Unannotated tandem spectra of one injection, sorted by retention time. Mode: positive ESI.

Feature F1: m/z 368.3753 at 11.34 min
184.890; 13
235.125; 14
266.995; 14
282.315; 94
283.323; 17
308.332; 29
326.339; 100
327.203; 14
327.341; 44
366.135; 20

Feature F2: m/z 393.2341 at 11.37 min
158.963; 100
204.005; 64
255.925; 55
271.082; 63
325.244; 62
349.048; 75
352.813; 58
362.713; 77
368.818; 67
391.272; 62

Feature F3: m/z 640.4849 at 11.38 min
170.070; 62
300.995; 100
311.290; 66
371.180; 70
416.243; 65
508.131; 64
565.439; 68
637.701; 72
637.909; 64
638.366; 91

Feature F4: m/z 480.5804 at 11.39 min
124.112; 59
158.962; 47
256.293; 96
271.075; 54
284.817; 49
441.297; 100
442.311; 69
477.238; 91
478.230; 59
478.278; 86

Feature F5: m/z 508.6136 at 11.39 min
215.099; 50
243.131; 42
270.312; 71
303.000; 47
437.236; 81
440.146; 56
441.299; 59
469.325; 100
470.329; 55
471.330; 49

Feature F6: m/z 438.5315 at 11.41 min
158.972; 54
200.242; 50
254.873; 48
264.138; 43
284.294; 77
284.327; 45
371.168; 100
371.207; 47
434.702; 49
436.484; 56

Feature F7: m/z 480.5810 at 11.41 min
73.088; 67
210.111; 73
228.266; 67
278.090; 61
303.860; 100
441.302; 82
443.296; 66
478.318; 73
478.497; 85
478.792; 91

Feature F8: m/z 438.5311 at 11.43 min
186.221; 72
197.195; 74
215.262; 85
242.298; 95
253.135; 79
299.205; 74
368.776; 85
371.161; 100
391.158; 74
406.211; 80

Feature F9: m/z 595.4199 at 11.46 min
184.888; 44
226.948; 100
294.934; 26
322.943; 25
362.926; 48
430.901; 30
494.565; 36
525.298; 38
550.587; 36
592.649; 29

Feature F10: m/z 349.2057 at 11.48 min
122.107; 30
160.129; 33
210.085; 37
217.059; 44
283.817; 41
309.216; 30
332.153; 34
347.139; 36
347.173; 56
347.260; 100

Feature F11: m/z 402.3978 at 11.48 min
132.076; 43
133.092; 39
147.093; 39
150.092; 100
184.887; 50
188.900; 43
265.964; 56
301.980; 49
399.316; 55
400.332; 41

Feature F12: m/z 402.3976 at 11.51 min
117.058; 21
129.991; 28
133.089; 35
150.089; 100
263.139; 24
265.967; 25
399.308; 27
400.216; 24
400.256; 22
400.406; 21

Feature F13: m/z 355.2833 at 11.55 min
73.003; 67
81.074; 78
158.968; 100
187.053; 78
217.018; 93
231.122; 88
258.274; 72
339.356; 67
339.741; 72
353.210; 71

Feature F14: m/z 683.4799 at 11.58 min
106.955; 40
158.965; 36
214.157; 36
225.227; 37
226.950; 100
266.959; 34
284.270; 38
413.903; 39
652.431; 46
681.497; 36

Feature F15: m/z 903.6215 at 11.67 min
227.058; 100
363.106; 34
431.117; 19
520.498; 37
538.513; 28
606.568; 21
635.179; 25
703.200; 24
839.899; 36
840.902; 22

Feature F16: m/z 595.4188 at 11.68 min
141.151; 45
149.148; 45
159.041; 100
227.060; 98
363.093; 79
399.040; 51
519.237; 48
551.812; 46
592.648; 62
592.929; 48

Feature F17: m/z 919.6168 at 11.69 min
227.060; 93
504.491; 51
506.507; 49
518.475; 53
535.497; 100
535.530; 58
563.535; 66
578.566; 80
579.569; 49
901.969; 58

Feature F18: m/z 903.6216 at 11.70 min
227.062; 100
363.105; 37
460.440; 41
520.499; 47
521.508; 29
539.525; 36
606.572; 30
625.567; 41
703.695; 30
839.894; 48

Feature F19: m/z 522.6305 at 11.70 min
133.146; 38
184.976; 99
253.002; 44
263.263; 45
479.503; 41
480.532; 37
488.546; 44
520.834; 100
520.903; 50
521.044; 37

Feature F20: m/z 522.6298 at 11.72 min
164.998; 19
321.015; 32
365.395; 21
484.563; 20
486.019; 44
514.453; 22
519.570; 27
520.071; 21
520.827; 100
521.129; 25

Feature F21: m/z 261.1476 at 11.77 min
74.006; 82
115.905; 82
166.973; 100
187.143; 80
190.997; 82
194.038; 82
259.202; 98
259.236; 71
259.276; 84

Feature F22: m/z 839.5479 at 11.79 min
227.061; 100
363.103; 17
499.147; 17
555.483; 21
567.165; 50
583.530; 42
584.532; 17
635.178; 19
703.206; 16
835.878; 20

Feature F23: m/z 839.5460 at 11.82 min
159.039; 20
227.061; 100
363.105; 17
431.126; 42
567.163; 18
583.533; 32
614.788; 19
635.178; 38
771.865; 21
837.949; 16

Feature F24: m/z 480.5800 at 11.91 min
129.082; 91
199.188; 70
261.019; 85
275.289; 79
282.042; 66
299.339; 66
315.310; 75
438.693; 100
441.505; 64
462.725; 70

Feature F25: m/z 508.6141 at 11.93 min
155.149; 37
227.057; 100
305.070; 31
341.929; 32
371.338; 43
439.357; 40
439.874; 35
440.352; 48
493.685; 35
500.333; 31

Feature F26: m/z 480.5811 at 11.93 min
227.058; 52
244.059; 52
261.261; 58
288.264; 51
323.206; 51
438.680; 89
441.515; 100
442.515; 70
447.017; 51
478.556; 53

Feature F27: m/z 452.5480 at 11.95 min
251.025; 96
270.001; 85
295.073; 94
295.720; 81
343.304; 91
355.752; 100
372.049; 72
385.418; 79
450.463; 81
450.737; 91

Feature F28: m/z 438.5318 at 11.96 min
201.196; 49
213.861; 55
239.272; 49
261.216; 60
287.912; 55
301.319; 41
355.369; 70
371.347; 100
372.345; 67
406.927; 73

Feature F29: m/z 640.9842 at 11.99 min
139.145; 84
159.044; 73
266.087; 82
301.361; 75
363.087; 75
505.176; 80
592.885; 79
606.676; 73
638.779; 95
638.868; 100

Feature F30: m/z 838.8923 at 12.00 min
227.061; 100
295.076; 22
363.102; 49
431.120; 34
499.142; 21
567.175; 20
703.204; 61
771.219; 29
835.863; 32
836.081; 20

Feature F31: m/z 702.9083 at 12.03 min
159.040; 55
186.920; 12
227.060; 78
345.324; 15
363.096; 22
401.418; 14
431.118; 100
567.158; 32
699.822; 14
700.328; 14

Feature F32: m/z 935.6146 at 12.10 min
226.949; 19
503.245; 100
504.250; 35
606.281; 16
607.256; 24
608.249; 15
693.293; 49
694.293; 20
695.297; 17
832.536; 14

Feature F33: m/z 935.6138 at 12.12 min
226.952; 22
503.245; 100
504.248; 34
505.251; 17
520.248; 17
606.283; 11
607.252; 24
693.291; 56
694.296; 41
867.518; 16

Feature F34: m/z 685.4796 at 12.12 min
188.062; 10
192.156; 10
226.952; 15
400.908; 9
437.234; 10
496.272; 10
525.764; 10
598.369; 9
682.453; 13
683.435; 100

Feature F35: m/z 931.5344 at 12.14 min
271.084; 14
503.244; 100
504.249; 30
607.253; 23
608.254; 14
693.292; 55
694.287; 14
861.470; 24
862.472; 19
867.520; 12

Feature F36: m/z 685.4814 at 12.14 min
158.962; 16
362.926; 15
621.409; 12
683.434; 100

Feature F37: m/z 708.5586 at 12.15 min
439.204; 20
495.266; 100
496.271; 31
497.270; 12
551.328; 39
552.335; 19
607.393; 20
608.398; 10
663.455; 72
664.459; 34

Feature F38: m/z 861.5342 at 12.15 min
201.074; 26
226.951; 100
469.286; 31
498.911; 32
558.870; 34
583.254; 80
584.259; 57
585.273; 28
783.015; 27
859.543; 84

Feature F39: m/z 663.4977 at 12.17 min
159.003; 16
363.019; 19
383.234; 24
431.019; 16
439.313; 43
440.318; 31
495.388; 100
496.390; 40
607.539; 31
661.619; 16

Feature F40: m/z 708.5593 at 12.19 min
439.312; 23
495.388; 100
496.391; 27
551.464; 48
552.466; 20
607.540; 17
608.543; 8
663.617; 67
664.619; 33
665.621; 8

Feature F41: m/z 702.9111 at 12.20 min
159.003; 36
227.007; 47
431.019; 66
439.313; 43
495.386; 100
499.026; 26
551.462; 62
567.029; 13
607.545; 30
663.613; 61

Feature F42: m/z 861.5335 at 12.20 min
201.121; 82
227.010; 56
271.058; 29
499.015; 29
583.394; 52
584.398; 32
685.610; 34
686.610; 29
703.029; 42
859.750; 100

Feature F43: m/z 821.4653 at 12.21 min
158.130; 12
161.145; 18
227.005; 20
499.022; 15
583.398; 22
685.602; 100
686.609; 72
687.609; 22
715.741; 13
818.763; 12

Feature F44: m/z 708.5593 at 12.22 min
439.202; 24
440.206; 8
495.266; 100
496.267; 27
551.328; 41
552.331; 15
607.391; 14
608.393; 6
663.454; 63
664.457; 32

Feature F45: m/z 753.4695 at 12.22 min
226.947; 14
685.436; 100
686.437; 77
687.436; 17
693.351; 11
709.379; 69
710.382; 62
711.378; 84
712.384; 25
713.389; 10

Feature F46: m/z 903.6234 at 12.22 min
226.951; 100
241.173; 36
245.098; 32
362.925; 59
520.244; 32
565.238; 45
606.283; 33
702.860; 31
770.840; 41
885.544; 57

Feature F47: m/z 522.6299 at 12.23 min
123.103; 54
158.964; 63
184.886; 60
226.953; 92
268.294; 62
270.311; 55
286.930; 65
506.557; 59
519.848; 55
520.576; 100

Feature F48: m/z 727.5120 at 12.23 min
685.436; 100
686.440; 46
687.442; 10

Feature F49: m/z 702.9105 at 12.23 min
226.950; 36
362.928; 22
430.916; 44
439.203; 35
495.265; 100
551.329; 46
566.890; 15
607.387; 20
663.454; 77
701.404; 29

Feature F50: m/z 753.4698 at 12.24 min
159.000; 11
226.999; 16
420.361; 13
685.603; 100
686.603; 66
709.549; 56
710.552; 45
711.551; 77
712.556; 38
713.563; 13

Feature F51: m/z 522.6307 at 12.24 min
218.981; 61
227.004; 100
315.161; 74
320.947; 58
455.391; 59
509.376; 61
519.207; 57
519.426; 61
519.470; 65
520.704; 90

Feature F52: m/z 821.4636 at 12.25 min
145.876; 12
158.136; 16
227.004; 16
363.009; 13
431.024; 16
567.359; 23
583.402; 13
685.600; 100
686.607; 71
818.874; 12

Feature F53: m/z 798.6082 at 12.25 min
136.144; 100
137.145; 37
227.005; 32
431.023; 17
463.398; 14
499.018; 16
571.493; 15
685.593; 12
686.603; 16
727.653; 15

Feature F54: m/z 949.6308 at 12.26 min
227.063; 34
507.525; 22
535.529; 32
565.555; 100
566.558; 65
592.556; 28
593.563; 30
652.607; 25
811.857; 37
845.972; 22

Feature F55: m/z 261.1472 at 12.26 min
161.165; 69
192.992; 83
246.014; 100
259.237; 69

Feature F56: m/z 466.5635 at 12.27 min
151.180; 70
303.785; 79
305.293; 71
377.004; 75
382.334; 84
424.341; 94
463.515; 71
463.560; 76
464.001; 100
464.526; 86

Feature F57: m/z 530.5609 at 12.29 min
189.112; 33
227.057; 100
251.097; 30
264.259; 34
316.949; 35
393.116; 33
502.928; 34
528.028; 31
528.804; 37
530.564; 56

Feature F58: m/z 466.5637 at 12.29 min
126.000; 44
363.110; 39
373.895; 42
427.483; 100
433.050; 48
463.542; 72
464.003; 46
464.742; 57
464.779; 37
465.017; 47

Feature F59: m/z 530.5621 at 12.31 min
159.035; 62
227.060; 100
235.255; 30
257.088; 48
295.089; 42
320.877; 31
415.245; 40
498.073; 32
527.570; 35
528.860; 31

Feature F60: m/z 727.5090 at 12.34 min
227.063; 6
321.022; 7
353.365; 5
657.696; 7
658.703; 7
664.773; 6
685.765; 100
686.768; 77
687.768; 11
688.777; 7

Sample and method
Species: Cyanobacteria
Mass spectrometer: maXis
Study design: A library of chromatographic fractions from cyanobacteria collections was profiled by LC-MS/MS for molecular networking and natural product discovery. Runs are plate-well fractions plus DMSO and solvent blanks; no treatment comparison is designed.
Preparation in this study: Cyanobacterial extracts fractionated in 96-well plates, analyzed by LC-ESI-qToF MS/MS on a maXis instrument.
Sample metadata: method: LC-ESI-qToF MS/MS, maXis
Study: Cyanobacteria
MassIVE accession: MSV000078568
